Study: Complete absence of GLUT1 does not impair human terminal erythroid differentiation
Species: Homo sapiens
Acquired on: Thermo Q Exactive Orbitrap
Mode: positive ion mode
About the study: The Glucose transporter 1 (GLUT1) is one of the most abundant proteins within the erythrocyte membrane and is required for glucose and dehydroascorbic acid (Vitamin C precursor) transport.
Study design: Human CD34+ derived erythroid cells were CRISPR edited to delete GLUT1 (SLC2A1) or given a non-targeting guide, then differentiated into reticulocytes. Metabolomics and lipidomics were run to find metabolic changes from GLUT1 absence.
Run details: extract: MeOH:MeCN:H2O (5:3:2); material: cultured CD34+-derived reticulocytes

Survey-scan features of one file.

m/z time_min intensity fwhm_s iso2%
136.087 2.24 4.2e4 6 -
70.066 2.24 3.3e4 7 -
153.113 2.24 3.2e4 7 -
109.076 2.24 2.9e4 9 -
155.129 2.24 1.9e4 8 -
152.082 2.24 1.9e4 9 -
138.103 2.24 1.7e4 8 -
76.040 2.24 1.6e4 9 -
140.118 2.24 1.4e4 9 -
134.071 2.24 1.4e4 9 -
101.108 2.24 1.2e4 4 -
241.216 2.24 1.2e4 3 -
263.198 2.24 9.7e3 3 -
115.051 2.24 9.2e3 12 -
163.098 2.25 8.1e4 7 -
126.103 2.25 7.8e4 9 -
98.072 2.25 6.6e4 8 -
110.072 2.25 5.2e4 7 -
97.077 2.25 4.6e4 7 -
95.061 2.25 3.8e4 7 -
552.269 2.25 3.3e4 2 -
71.061 2.25 3.1e4 7 -
367.335 2.25 3.1e4 8 -
96.056 2.25 2.9e4 7 -
120.056 2.25 2.5e4 9 -
193.159 2.25 2.4e4 3 -
96.069 2.25 1.8e4 9 -
148.087 2.25 1.7e4 10 -
121.064 2.25 1.6e4 8 -
100.040 2.25 1.6e4 9 -
125.107 2.25 1.2e4 6 -
114.103 2.25 8.4e3 3 -
399.250 2.26 1.8e5 2 -
158.964 2.26 4.6e4 18 -
650.438 2.26 3.6e4 8 -
430.376 2.26 2.2e4 6 -
672.420 2.26 2.1e4 9 -
264.268 2.26 1.5e4 24 -
200.201 2.27 8.0e4 3 -
634.425 2.27 4.5e4 2 -
388.393 2.27 4.1e4 4 -
636.903 2.27 2.8e4 2 -
469.365 2.27 2.3e4 4 -
715.402 2.27 1.8e4 3 -
282.279 2.27 1.5e4 5 -
403.241 2.27 9.1e3 5 -
711.407 2.28 1.2e5 3 -
590.400 2.28 7.9e4 3 -
226.951 2.28 6.4e4 17 -
612.412 2.28 5.8e4 2 -
592.877 2.28 5.1e4 3 -
616.462 2.28 4.3e4 2 -
614.890 2.28 4.1e4 2 -
706.451 2.28 3.0e4 2 -
734.483 2.28 1.4e4 2 -
107.967 2.28 8.7e3 8 -
568.386 2.29 1.3e5 2 -
528.410 2.29 9.2e4 2 -
570.864 2.29 9.0e4 2 -
324.216 2.29 8.6e4 2 -
205.086 2.29 8.4e4 2 -
317.114 2.29 8.4e4 2 -
561.110 2.29 5.9e4 4 33
572.436 2.29 5.7e4 3 -
521.118 2.29 5.5e4 3 -
556.154 2.29 5.2e4 2 -
797.480 2.29 4.3e4 2 -
584.185 2.29 4.2e4 3 25
556.302 2.29 1.8e4 6 -
546.373 2.30 1.4e5 3 -
484.384 2.30 1.0e5 2 -
548.851 2.30 9.8e4 3 -
551.328 2.30 2.1e4 2 -
502.347 2.30 1.9e5 3 -
524.360 2.30 1.5e5 2 -
526.838 2.30 1.2e5 3 -
401.287 2.30 1.1e5 2 -
440.358 2.30 1.0e5 2 -
396.331 2.30 9.1e4 3 -
445.313 2.30 6.1e4 2 -
360.323 2.30 4.0e4 3 -
529.315 2.30 2.6e4 3 -
321.315 2.30 2.1e4 3 -
424.363 2.30 1.8e4 3 -
468.389 2.30 1.7e4 4 -
515.847 2.30 1.1e4 2 -
367.263 2.30 9.1e3 8 -
480.334 2.31 2.4e5 2 -
313.234 2.31 2.4e5 2 -
695.412 2.31 2.0e5 2 -
482.812 2.31 2.0e5 2 -
504.825 2.31 1.6e5 3 -
357.260 2.31 1.6e5 2 -
90.977 2.31 1.6e5 37 -
291.252 2.31 1.4e5 2 -
690.456 2.31 1.0e5 2 -
352.305 2.31 1.0e5 2 -
335.279 2.31 7.4e4 2 -
308.279 2.31 6.9e4 2 -
259.169 2.31 6.5e4 3 -
336.310 2.31 5.5e4 2 -
399.358 2.31 5.1e4 3 -
485.289 2.31 5.1e4 2 -
655.419 2.31 4.8e4 2 -
507.303 2.31 4.1e4 3 -
380.337 2.31 3.2e4 2 -
650.474 2.31 2.6e4 25 -
421.340 2.31 2.5e4 3 -
436.341 2.31 1.3e4 8 -
414.269 2.31 1.2e4 8 -
304.190 2.31 1.2e4 2 -
801.553 2.31 1.0e4 4 -
277.214 2.31 9.3e3 3 -
269.208 2.32 2.2e5 2 -
460.799 2.32 1.3e5 2 -
247.226 2.32 7.8e4 2 -
458.321 2.32 6.9e4 2 -
854.582 2.32 5.9e4 3 -
898.608 2.32 5.4e4 2 -
425.338 2.32 5.3e4 4 -
403.357 2.32 5.1e4 4 -
463.276 2.32 3.9e4 3 -
216.922 2.32 3.5e4 13 -
859.538 2.32 2.0e4 2 -
271.169 2.32 1.8e4 2 -
385.346 2.32 1.7e4 5 -
709.392 2.32 8.8e3 4 -
283.263 2.33 6.8e4 3 -
810.555 2.33 6.8e4 3 -
438.786 2.33 2.5e4 2 -
265.252 2.33 2.3e4 2 -
441.263 2.33 2.2e4 2 -
448.414 2.33 1.5e4 3 -
345.237 2.33 1.1e4 3 -
289.201 2.33 7.1e3 9 -
132.102 2.33 6.5e3 2 -
328.320 2.34 7.8e4 4 -
321.240 2.34 7.5e4 5 -
281.247 2.34 4.7e4 4 -
815.509 2.34 2.5e4 3 -
771.485 2.34 2.2e4 3 -
693.396 2.34 2.1e4 4 -
343.222 2.34 1.5e4 6 -
315.167 2.34 6.1e3 4 -
80.949 2.35 1.3e5 48 -
284.294 2.35 1.3e5 4 -
722.504 2.35 9.8e4 3 -
82.946 2.35 4.9e4 18 -
299.258 2.35 4.3e4 4 -
727.459 2.35 2.8e4 2 -
424.219 2.35 1.4e4 16 -
218.920 2.35 1.3e4 13 -
164.143 2.35 6.6e3 4 -
706.451 2.36 9.9e4 2 -
678.478 2.36 8.5e4 2 -
727.380 2.36 6.8e4 2 -
734.482 2.36 5.8e4 2 -
399.271 2.36 2.6e4 2 -
683.434 2.36 2.5e4 2 -
738.541 2.36 6.2e3 2 -
130.050 2.36 6.0e3 4 -
249.915 2.36 5.8e3 3 -
401.341 2.37 1.2e5 3 -
634.452 2.37 1.1e5 2 -
590.425 2.37 1.0e5 3 -
595.381 2.37 2.9e4 3 -
639.407 2.37 2.6e4 2 -
820.521 2.37 6.9e3 4 -
342.779 2.37 6.1e3 8 -
116.082 2.37 5.9e3 3 -
267.268 2.37 5.9e3 3 -
695.412 2.37 1.6e5 2 -
630.478 2.37 8.7e4 3 -
690.456 2.37 7.5e4 2 -
546.399 2.37 6.9e4 2 -
674.504 2.37 5.4e4 2 -
520.435 2.37 3.0e4 4 -
551.354 2.37 2.7e4 3 -
739.509 2.37 1.4e4 17 -
383.330 2.37 1.0e4 3 -
763.506 2.37 7.9e3 6 -
814.533 2.37 7.4e3 5 -
816.644 2.37 6.0e3 3 -
502.373 2.38 3.8e4 2 -
507.329 2.38 3.6e4 2 -
699.407 2.38 1.4e4 3 -
363.250 2.38 1.4e4 3 -
586.452 2.39 9.4e4 2 -
458.347 2.39 3.2e4 2 -
419.276 2.39 2.6e4 2 -
414.321 2.39 1.9e4 2 -
697.391 2.39 1.1e4 2 -
824.576 2.39 6.9e3 5 -
498.399 2.40 2.1e5 2 -
542.425 2.40 1.6e5 2 -
751.438 2.40 9.0e4 2 -
746.482 2.40 7.4e4 2 -
503.355 2.40 6.2e4 2 -
477.335 2.40 4.3e4 2 -
547.380 2.40 4.1e4 2 -
738.505 2.40 3.2e4 15 -
375.250 2.40 1.6e4 2 -
326.341 2.40 1.2e4 3 -
694.465 2.40 9.5e3 5 -
795.571 2.40 7.3e3 5 -
114.075 2.40 6.9e3 10 -
834.652 2.40 6.8e3 4 -
257.168 2.40 6.7e3 5 -
399.763 2.40 5.7e3 4 -
81.045 2.41 2.5e5 2 -
224.063 2.41 2.3e5 2 -
299.079 2.41 2.1e5 2 -
322.077 2.41 1.4e5 2 18
99.056 2.41 1.3e5 2 -
248.059 2.41 1.2e5 2 -
355.069 2.41 1.1e5 2 17
85.077 2.41 1.1e5 2 -
207.033 2.41 8.6e4 2 -
241.074 2.41 7.6e4 2 -
150.044 2.41 6.8e4 2 -
299.061 2.41 5.6e4 2 -
191.071 2.41 5.1e4 2 -
174.040 2.41 5.0e4 2 -
467.125 2.41 4.9e4 2 -
429.088 2.41 4.8e4 2 -
489.105 2.41 4.1e4 2 -
97.077 2.41 3.8e4 2 -
168.055 2.41 3.4e4 2 -
264.090 2.41 3.2e4 2 -
169.052 2.41 2.9e4 2 -
543.070 2.41 2.6e4 2 -
138.066 2.41 2.3e4 4 -
449.113 2.41 2.1e4 2 -
161.082 2.41 1.7e4 7 -
128.118 2.41 1.7e4 8 -
120.056 2.41 1.7e4 5 -
512.182 2.41 1.6e4 2 -
225.043 2.41 1.6e4 2 -
505.080 2.41 1.4e4 2 -
651.478 2.41 1.1e4 21 -
70.049 2.41 6.6e3 5 -
415.302 2.41 2.1e5 2 -
454.373 2.41 2.1e5 2 -
410.347 2.41 1.9e5 2 -
459.328 2.41 1.1e5 2 -
495.346 2.41 2.9e4 2 -
482.404 2.41 2.8e4 2 -
152.082 2.41 1.2e4 7 -
622.407 2.41 9.3e3 7 -
340.393 2.41 6.2e3 5 -
371.276 2.42 2.1e5 2 -
366.321 2.42 1.4e5 2 -
349.294 2.42 8.6e4 2 -
394.352 2.42 4.8e4 2 -
438.378 2.42 3.6e4 2 -
393.320 2.42 3.1e4 1 -
104.107 2.42 1.6e4 20 -
794.603 2.42 1.0e4 26 -
738.542 2.42 6.9e3 7 -
327.250 2.43 2.0e5 2 -
305.268 2.43 1.2e5 2 -
530.323 2.43 8.8e4 3 -
322.295 2.43 6.7e4 2 -
228.232 2.43 5.2e4 3 -
350.326 2.43 4.8e4 2 -
552.305 2.43 2.6e4 3 -
507.367 2.43 1.1e4 3 -
760.490 2.43 7.2e3 7 -
144.102 2.43 5.7e3 9 -
179.093 2.44 1.4e5 4 -
283.224 2.44 1.2e5 2 -
122.071 2.44 6.2e4 4 -
261.242 2.44 4.2e4 2 -
259.205 2.44 2.1e4 2 -
415.356 2.44 1.1e4 2 -
454.292 2.44 9.8e3 3 -
111.056 2.44 7.4e3 6 -
702.212 2.45 8.1e3 12 -
601.372 2.45 2.2e5 2 10
702.493 2.45 2.1e5 2 12
267.122 2.45 1.9e5 2 -
323.185 2.45 1.3e5 2 -
489.248 2.45 1.0e5 2 -
527.299 2.45 6.9e4 2 -
558.318 2.45 6.4e4 3 -
107.050 2.45 4.5e4 2 -
639.425 2.45 4.5e4 2 -
747.404 2.45 3.8e4 2 -
433.185 2.45 3.8e4 2 -
471.237 2.45 3.3e4 2 -
415.174 2.45 3.3e4 2 -
163.112 2.45 3.2e4 2 -
737.375 2.45 2.8e4 2 -
309.203 2.45 2.1e4 2 -
580.300 2.45 1.5e4 2 -
443.807 2.45 1.4e4 3 -
90.056 2.45 6.9e3 4 -
677.401 2.46 6.3e4 3 -
655.419 2.46 5.0e4 2 -
251.046 2.46 5.0e4 2 -
259.169 2.46 4.5e4 4 -
466.292 2.46 2.9e4 4 -
820.596 2.46 1.4e4 3 -
562.326 2.47 4.2e4 8 -
840.572 2.47 2.7e4 20 -
635.128 2.47 1.5e4 3 -
119.090 2.47 9.9e3 86 -
600.467 2.48 7.0e4 5 -
561.396 2.48 3.2e4 5 -
614.339 2.48 2.4e4 12 -
605.423 2.48 2.3e4 3 -
672.451 2.48 1.4e4 4 -
261.088 2.48 1.4e4 28 -
646.277 2.48 1.1e4 12 -
795.535 2.48 9.4e3 14 -
315.229 2.48 8.7e3 3 -
115.574 2.48 6.0e3 6 -
780.583 2.48 5.9e3 5 -
556.441 2.49 1.3e5 3 -
732.548 2.49 3.3e4 3 -
604.311 2.49 2.1e4 7 -
482.287 2.49 1.4e4 2 -
690.457 2.49 1.3e4 3 -
310.162 2.49 9.7e3 8 -
795.570 2.49 7.7e3 21 -
787.663 2.49 6.4e3 12 -
617.179 2.49 5.8e3 5 -
512.415 2.50 2.0e5 3 5
398.232 2.50 7.7e4 3 -
517.370 2.50 5.3e4 5 -
480.308 2.50 3.4e4 3 -
688.519 2.50 2.7e4 4 -
841.576 2.50 1.5e4 23 -
540.446 2.50 1.0e4 5 -
473.344 2.51 1.3e5 3 -
601.352 2.51 7.8e4 2 -
561.360 2.51 6.3e4 2 -
401.341 2.51 4.9e4 4 -
644.493 2.51 4.9e4 5 -
452.394 2.51 4.6e4 3 -
695.414 2.51 3.5e4 3 -
496.420 2.51 2.9e4 3 -
407.336 2.51 2.6e4 4 -
649.448 2.51 1.8e4 4 -
239.149 2.51 1.8e4 3 -
451.362 2.51 1.5e4 2 -
455.313 2.51 6.1e3 2 -
380.336 2.51 2.3e5 3 -
385.292 2.51 2.1e5 3 -
363.310 2.51 9.4e4 3 -
408.368 2.51 6.5e4 4 -
195.123 2.51 5.3e4 3 -
415.320 2.51 1.4e4 3 -
130.050 2.51 7.7e3 38 -
442.367 2.51 7.6e3 3 -
606.308 2.51 6.9e3 8 -
341.266 2.52 1.8e5 5 -
336.310 2.52 7.4e4 4 -
151.096 2.52 6.8e4 3 -
364.341 2.52 4.8e4 3 -
544.339 2.52 1.8e4 5 -
107.071 2.52 1.4e4 4 -
538.313 2.52 1.2e4 3 -
185.077 2.52 9.9e3 37 -
99.014 2.52 7.3e3 9 -
98.985 2.52 7.0e3 28 -
108.081 2.52 6.5e3 3 -
280.263 2.53 3.2e4 2 -
508.303 2.53 3.1e4 3 -
711.407 2.53 2.7e4 2 -
357.239 2.53 1.1e4 4 -
530.285 2.53 1.0e4 2 -
786.653 2.53 8.0e3 31 -
802.595 2.53 7.8e3 21 -
838.630 2.53 7.6e3 9 -
835.663 2.53 7.2e3 7 -
824.648 2.53 6.8e3 8 -
132.077 2.53 6.2e3 15 -
752.557 2.54 2.3e5 32 -
725.555 2.54 1.7e5 32 9
336.326 2.54 8.1e4 2 -
376.318 2.54 5.1e4 2 -
772.550 2.54 2.1e4 23 -
794.530 2.54 1.6e4 15 -
706.583 2.54 1.3e4 36 -
320.315 2.54 1.3e4 5 -
312.325 2.54 1.2e4 3 -
790.619 2.54 1.0e4 39 -
109.102 2.54 9.3e3 5 -
792.586 2.54 8.8e3 10 -
763.599 2.54 7.8e3 12 -
221.994 2.54 7.2e3 18 -
241.203 2.54 6.7e3 4 -
342.779 2.54 6.3e3 5 -
834.651 2.54 6.2e3 5 -
552.329 2.55 4.9e4 3 -
754.564 2.55 3.0e4 27 -
729.589 2.55 3.0e4 35 -
533.279 2.55 1.8e4 2 -
796.517 2.55 1.6e4 17 -
